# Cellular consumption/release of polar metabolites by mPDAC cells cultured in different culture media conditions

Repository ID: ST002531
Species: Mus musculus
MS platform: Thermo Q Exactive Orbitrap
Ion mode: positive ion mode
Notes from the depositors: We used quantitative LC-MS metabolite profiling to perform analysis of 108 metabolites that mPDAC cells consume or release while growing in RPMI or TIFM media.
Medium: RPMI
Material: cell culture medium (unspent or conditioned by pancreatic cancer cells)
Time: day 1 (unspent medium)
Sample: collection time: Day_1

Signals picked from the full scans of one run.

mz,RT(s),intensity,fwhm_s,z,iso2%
214.181,330,8.6e4,14,-,-
184.731,330,7.7e4,10,-,-
384.587,330,6.1e4,10,-,-
115.618,330,6.0e4,34,-,-
344.228,330,5.9e4,37,-,-
150.063,330,5.8e4,18,-,-
192.160,330,5.8e4,24,-,-
119.073,330,5.7e4,6,-,-
96.145,330,5.3e4,11,-,-
119.963,330,5.1e4,7,-,-
166.072,331,2.4e5,10,-,-
159.549,331,1.7e5,5,-,-
237.137,331,1.7e5,19,-,-
638.192,331,1.0e5,10,-,-
279.160,331,9.8e4,29,-,-
278.170,331,9.0e4,11,-,-
168.077,331,8.7e4,23,-,-
164.067,331,7.3e4,28,-,-
401.248,331,7.1e4,16,-,-
138.059,331,6.8e4,8,-,-
256.784,331,6.3e4,8,-,-
132.053,331,6.1e4,13,-,-
385.326,331,4.9e4,16,-,-
97.533,331,4.7e4,42,-,-
73.610,331,4.1e4,8,-,-
255.207,333,2.3e5,18,-,-
312.111,333,1.8e5,19,-,-
120.077,333,1.1e5,10,-,-
144.157,333,6.3e4,31,-,-
163.076,333,6.2e4,7,-,-
187.108,333,5.9e4,12,-,-
145.986,333,5.1e4,28,-,-
74.060,333,4.3e4,20,-,-
85.261,333,4.2e4,8,-,-
424.128,334,9.4e4,6,-,-
187.058,334,7.2e4,17,-,-
173.117,334,6.9e4,7,-,-
261.160,334,6.2e4,7,-,-
149.337,334,4.2e4,22,-,-
182.103,335,4.3e5,19,-,-
166.107,335,2.9e5,18,-,-
263.136,335,7.9e4,13,-,-
496.422,335,5.9e4,5,-,-
205.119,335,5.0e4,23,-,-
147.077,335,4.9e4,23,-,-
304.212,336,2.1e5,20,-,-
165.076,336,1.7e5,17,-,-
192.143,336,1.4e5,16,-,-
189.149,336,1.2e5,25,-,-
166.144,336,7.2e4,6,-,-
266.182,336,5.7e4,14,-,-
191.165,336,5.3e4,16,-,-
192.139,336,4.3e4,13,-,-
184.118,337,1.2e5,16,-,-
139.098,337,7.6e4,25,-,-
198.124,337,5.1e4,6,-,-
145.118,339,2.2e5,17,-,-
106.536,339,8.0e4,6,-,-
189.074,340,2.9e5,17,-,-
142.086,340,6.6e4,30,-,-
648.463,340,5.3e4,32,-,-
156.139,340,5.3e4,23,-,-
140.119,340,5.1e4,11,-,-
186.149,340,4.2e4,17,-,-
211.130,341,6.4e5,20,-,-
135.067,341,9.6e4,22,-,-
294.104,341,7.6e4,14,-,-
330.203,341,7.1e4,11,-,-
656.893,341,7.0e4,7,-,-
335.077,341,5.9e4,7,-,-
151.087,341,5.3e4,13,-,-
297.217,341,5.0e4,5,-,-
258.134,342,5.0e5,25,-,-
294.142,342,2.6e5,20,-,-
176.092,342,9.5e4,37,-,-
177.124,342,9.3e4,28,-,-
302.148,342,8.4e4,29,-,-
174.149,342,7.3e4,24,-,-
136.097,342,6.0e4,13,-,-
233.112,343,2.0e5,18,-,-
149.083,343,1.1e5,19,-,-
398.129,343,8.0e4,20,-,-
181.100,343,7.4e4,16,-,-
320.109,343,6.9e4,11,-,-
318.301,343,5.2e4,12,-,-
217.119,343,5.1e4,12,-,-
227.201,343,4.6e4,13,-,-
294.449,343,4.5e4,13,-,-
314.180,343,4.4e4,11,-,-
167.101,343,4.2e4,11,-,-
316.137,345,3.9e5,28,1,-
73.538,345,1.6e5,22,-,-
397.198,345,1.1e5,11,-,-
164.113,345,5.6e4,19,-,-
274.142,346,4.2e5,18,-,-
216.135,346,1.7e5,10,-,-
578.868,346,5.1e4,10,-,-
163.089,346,4.7e4,12,-,-
210.126,346,4.4e4,10,-,-
273.138,346,4.3e4,13,-,-
71.233,346,4.2e4,7,-,-
230.139,347,5.5e5,31,1,-
294.138,347,3.4e5,24,-,-
372.133,347,8.0e4,20,-,-
259.138,347,7.1e4,23,-,-
405.201,347,6.0e4,24,-,-
319.112,347,4.4e4,6,-,-
162.113,347,4.2e4,8,-,-
189.089,348,2.4e5,16,-,-
294.178,348,1.2e5,18,-,-
294.201,348,7.2e4,7,-,-
294.182,348,6.8e4,14,-,-
155.082,348,4.4e4,16,-,-
142.056,349,2.5e5,12,-,-
189.124,349,8.4e4,49,-,-
296.124,349,5.4e4,8,-,-
227.139,349,5.4e4,23,-,-
278.212,349,4.8e4,23,-,-
934.499,351,7.9e4,8,-,-
100.076,351,6.9e4,23,-,-
168.946,351,5.7e4,26,-,-
307.142,352,4.9e5,14,-,-
294.169,352,2.8e5,26,-,-
297.163,352,1.1e5,22,-,-
144.067,352,9.0e4,16,-,-
187.108,352,6.6e4,13,-,-
218.139,352,6.4e4,7,-,-
238.200,352,6.1e4,31,-,-
320.152,352,4.9e4,22,-,-
237.124,352,4.3e4,10,-,-
143.060,353,5.3e5,17,-,-
183.090,353,5.3e5,16,-,-
141.060,353,4.1e5,17,-,-
128.954,353,3.3e5,30,-,-
248.150,353,2.2e5,23,-,-
187.121,353,1.3e5,13,-,-
294.206,353,9.1e4,16,-,-
330.203,353,8.6e4,7,-,-
283.118,353,8.4e4,7,-,-
162.097,353,6.8e4,30,-,-
159.089,354,5.2e5,14,-,-
280.140,354,5.0e5,22,-,-
180.019,354,2.3e5,17,-,-
165.042,354,6.5e4,6,-,-
122.097,354,5.2e4,7,-,-
469.810,354,4.6e4,11,-,-
213.114,354,4.4e4,20,-,-
137.046,355,1.6e5,14,-,-
108.068,355,5.4e4,24,-,-
275.278,355,4.0e4,5,-,-
142.045,357,1.1e5,8,-,-
142.087,357,9.0e4,11,-,-
142.077,357,8.6e4,13,-,-
130.061,357,6.8e4,36,-,-
180.102,357,6.7e4,11,-,-
214.144,357,6.6e4,14,-,-
328.185,357,5.2e4,5,-,-
98.071,357,4.8e4,11,-,-
246.243,358,9.9e4,19,-,-
136.097,358,6.1e4,10,-,-
186.113,358,5.7e4,13,-,-
203.115,359,9.5e4,30,-,-
522.873,359,8.9e4,6,-,-
170.129,359,8.8e4,14,-,-
199.108,359,7.7e4,25,-,-
117.066,359,6.0e4,16,-,-
142.070,360,2.7e5,13,-,-
315.167,360,9.2e4,11,-,-
213.160,360,8.6e4,41,-,-
114.092,360,7.7e4,19,-,-
195.135,361,4.9e5,16,-,-
424.089,361,1.9e5,6,-,-
354.337,361,1.7e5,13,-,-
148.118,361,1.2e5,5,-,-
142.134,361,9.3e4,5,-,-
281.143,361,8.7e4,14,-,-
86.060,363,2.3e5,164,-,-
315.159,363,1.7e5,20,-,-
310.311,363,1.6e5,49,-,-
335.081,363,1.5e5,5,-,-
240.171,363,1.0e5,11,-,-
301.948,363,8.4e4,6,-,-
121.072,364,1.5e5,7,-,-
398.375,364,1.5e5,12,-,-
283.166,364,1.1e5,13,-,-
244.119,364,8.4e4,18,-,-
132.080,365,5.6e5,12,-,-
329.143,365,2.2e5,13,-,-
168.069,365,2.1e5,19,-,-
102.066,365,2.0e5,8,-,-
440.385,365,1.6e5,7,-,-
245.196,365,1.4e5,20,-,-
119.963,365,1.2e5,21,-,-
82.647,365,1.0e5,20,-,-
115.618,365,1.0e5,19,-,-
80.151,365,9.4e4,12,-,-
85.261,365,9.3e4,7,-,-
218.123,366,3.1e5,13,-,-
155.090,366,2.3e5,17,-,-
135.121,366,2.0e5,19,-,-
159.491,366,1.7e5,17,-,-
184.731,366,1.4e5,19,-,-
271.362,366,1.4e5,6,-,-
411.563,366,1.1e5,10,-,-
115.123,366,1.1e5,7,-,-
188.129,366,1.1e5,19,-,-
132.092,367,6.1e5,13,-,-
132.062,367,5.0e5,11,-,-
157.098,367,3.5e5,103,-,-
159.551,367,3.0e5,23,-,-
144.103,367,2.8e5,17,-,-
332.186,367,2.2e5,27,-,-
647.459,367,2.1e5,21,-,-
216.059,367,2.0e5,11,-,-
424.007,367,2.0e5,7,-,-
173.137,367,1.9e5,13,-,-
824.701,367,1.8e5,17,-,-
438.379,367,1.8e5,12,-,-
168.776,367,1.7e5,19,-,-
128.710,367,1.7e5,7,-,-
303.228,367,1.7e5,14,-,-
264.160,367,1.5e5,7,-,-
320.607,367,1.5e5,12,-,-
454.005,367,1.4e5,13,-,-
99.431,367,1.3e5,14,-,-
325.179,367,1.2e5,8,-,-
115.018,367,1.2e5,11,-,-
79.115,367,1.1e5,15,-,-
97.533,367,1.1e5,10,-,-
117.451,367,1.1e5,18,-,-
227.562,367,9.9e4,21,-,-
104.427,367,8.9e4,21,-,-
73.610,367,8.4e4,10,-,-
193.134,369,3.3e5,21,-,-
425.302,369,2.3e5,18,-,-
865.328,369,2.1e5,13,-,-
129.066,369,2.1e5,19,-,-
546.308,369,1.7e5,6,-,-
161.097,369,1.6e5,8,-,-
359.291,369,1.6e5,18,-,-
201.087,369,1.5e5,15,-,-
119.329,369,1.5e5,15,-,-
243.182,369,1.4e5,20,-,-
312.401,369,1.3e5,13,-,-
81.207,369,1.2e5,12,-,-
129.102,369,1.1e5,12,-,-
109.253,369,1.0e5,17,-,-
94.053,369,9.6e4,36,-,-
74.215,369,9.4e4,11,-,-
96.144,369,9.3e4,17,-,-
176.066,370,5.9e5,14,-,-
159.548,370,4.4e5,11,-,-
201.160,370,3.8e5,17,-,-
257.150,370,2.9e5,26,-,-
662.503,370,2.6e5,12,-,-
263.197,370,2.5e5,8,-,-
75.032,370,2.4e5,13,-,-
306.182,370,2.3e5,13,-,-
159.608,370,2.1e5,19,-,-
143.082,370,2.0e5,33,-,-
523.466,370,2.0e5,19,-,-
73.029,370,1.9e5,11,-,-
145.097,370,1.8e5,13,-,-
256.781,370,1.8e5,14,-,-
336.327,370,1.8e5,32,-,-
92.482,370,1.7e5,19,-,-
192.272,370,1.6e5,17,-,-
232.649,370,1.5e5,17,-,-
384.586,370,1.5e5,15,-,-
121.900,370,1.3e5,10,-,-
108.151,370,1.3e5,17,-,-
395.813,370,1.2e5,8,-,-
107.608,370,1.2e5,14,-,-
88.810,370,1.2e5,13,-,-
74.233,370,1.0e5,8,-,-
211.764,370,1.0e5,15,-,-
88.800,370,9.4e4,13,-,-
90.042,370,9.1e4,19,-,-
74.539,370,8.7e4,17,-,-
82.284,370,8.6e4,18,-,-
74.216,370,8.0e4,12,-,-
202.099,371,5.0e5,14,-,-
424.122,371,3.7e5,6,-,-
638.205,371,3.2e5,7,-,-
91.113,371,2.9e5,11,-,-
212.106,371,2.8e5,12,-,-
335.106,371,2.3e5,8,-,-
85.208,371,1.8e5,11,-,-
98.825,371,1.7e5,12,-,-
753.776,371,1.7e5,15,-,-
216.327,371,1.7e5,18,-,-
522.380,371,1.7e5,14,-,-
188.444,371,1.5e5,12,-,-
517.422,371,1.4e5,17,-,-
94.785,371,1.4e5,15,-,-
129.076,371,1.4e5,18,-,-
85.261,371,1.3e5,9,-,-
113.241,371,1.3e5,8,-,-
237.908,371,1.3e5,12,-,-
86.420,371,1.2e5,11,-,-
301.948,371,1.1e5,11,-,-
98.001,371,1.1e5,12,-,-
74.225,371,1.1e5,11,-,-
78.775,371,8.1e4,11,-,-
132.084,372,6.4e5,14,-,-
132.113,372,6.2e5,7,-,-
120.102,372,5.6e5,31,-,-
313.176,372,3.5e5,49,-,-
400.245,372,3.2e5,58,-,-
444.271,372,3.1e5,9,-,-
341.048,372,2.1e5,13,-,-
514.313,372,1.7e5,17,-,-
469.815,372,1.6e5,13,-,-
98.832,372,1.5e5,11,-,-
360.175,372,1.5e5,17,-,-
155.107,372,1.4e5,31,-,-
287.219,372,1.2e5,18,-,-
109.809,372,1.2e5,19,-,-
85.213,372,1.1e5,6,-,-
72.399,372,9.8e4,19,-,-
166.098,373,5.7e5,106,-,-
237.137,373,4.8e5,19,-,-
180.160,373,3.2e5,219,-,-
175.119,373,2.8e5,24,-,-
384.323,373,2.6e5,27,-,-
238.181,373,1.9e5,33,-,-
354.337,373,1.8e5,11,-,-
203.103,373,1.8e5,25,-,-
211.130,373,1.7e5,12,-,-
470.440,373,1.6e5,23,-,-
274.700,373,1.4e5,10,-,-
74.227,373,1.2e5,5,-,-
90.092,374,1.8e5,13,-,-
154.045,374,1.6e5,39,-,-
100.076,374,9.7e4,10,-,-
164.092,376,2.2e5,14,-,-
152.074,376,1.9e5,12,-,-
826.717,376,1.6e5,8,-,-
246.243,376,1.4e5,13,-,-
190.050,376,1.0e5,12,-,-
290.122,377,1.6e5,19,-,-
200.165,377,1.5e5,32,-,-
148.070,377,1.3e5,16,-,-
211.170,377,7.2e4,13,-,-
191.104,378,1.7e5,18,-,-
224.125,378,1.1e5,8,-,-
401.248,378,6.8e4,7,-,-
361.082,379,1.7e5,23,-,-
159.552,379,1.2e5,13,-,-
172.097,379,1.2e5,16,-,-
154.087,379,8.2e4,10,-,-
188.129,379,6.4e4,11,-,-
350.327,379,6.4e4,8,-,-
126.066,379,6.3e4,8,-,-
145.097,380,1.2e5,13,-,-
283.123,380,1.1e5,13,-,-
283.166,380,8.9e4,13,-,-
142.086,380,7.3e4,6,-,-
163.108,380,7.2e4,10,-,-
438.379,382,1.3e5,11,-,-
342.203,382,1.0e5,16,-,-
358.209,382,6.9e4,6,-,-
215.103,382,5.7e4,6,-,-
297.218,382,5.3e4,10,-,-
339.346,383,5.5e5,337,-,-
522.873,383,9.1e4,8,-,-
173.093,383,7.7e4,10,-,-
158.096,383,6.7e4,8,-,-
148.994,384,9.1e4,8,-,-
167.101,384,9.1e4,8,-,-
171.138,384,7.9e4,12,-,-
500.891,384,6.1e4,7,-,-
172.153,384,5.7e4,11,-,-
119.072,384,4.5e4,7,-,-
170.081,385,8.1e4,13,-,-
176.093,386,1.8e5,14,-,-
162.105,386,1.6e5,19,-,-
161.097,386,1.5e5,14,-,-
170.118,386,9.0e4,12,-,-
340.349,386,7.1e4,11,-,-
302.148,386,6.5e4,8,-,-
162.076,388,5.2e5,16,-,-
186.169,388,3.1e5,30,-,-
300.202,388,8.4e4,13,-,-
109.124,388,6.2e4,8,-,-
213.154,389,3.1e5,16,-,-
150.067,389,2.6e5,11,-,-
130.087,389,1.7e5,13,-,-
132.094,390,6.2e5,7,-,-
210.080,390,3.5e5,29,-,-
277.200,390,3.3e5,43,-,-
250.988,390,1.2e5,16,-,-
469.807,390,1.2e5,6,-,-
102.128,390,8.9e4,17,-,-
84.064,390,8.4e4,13,-,-
132.078,391,3.8e5,13,-,-
212.106,391,3.3e5,24,-,-
166.090,391,3.3e5,12,-,-
232.140,391,3.1e5,18,-,-
225.124,391,1.4e5,12,-,-
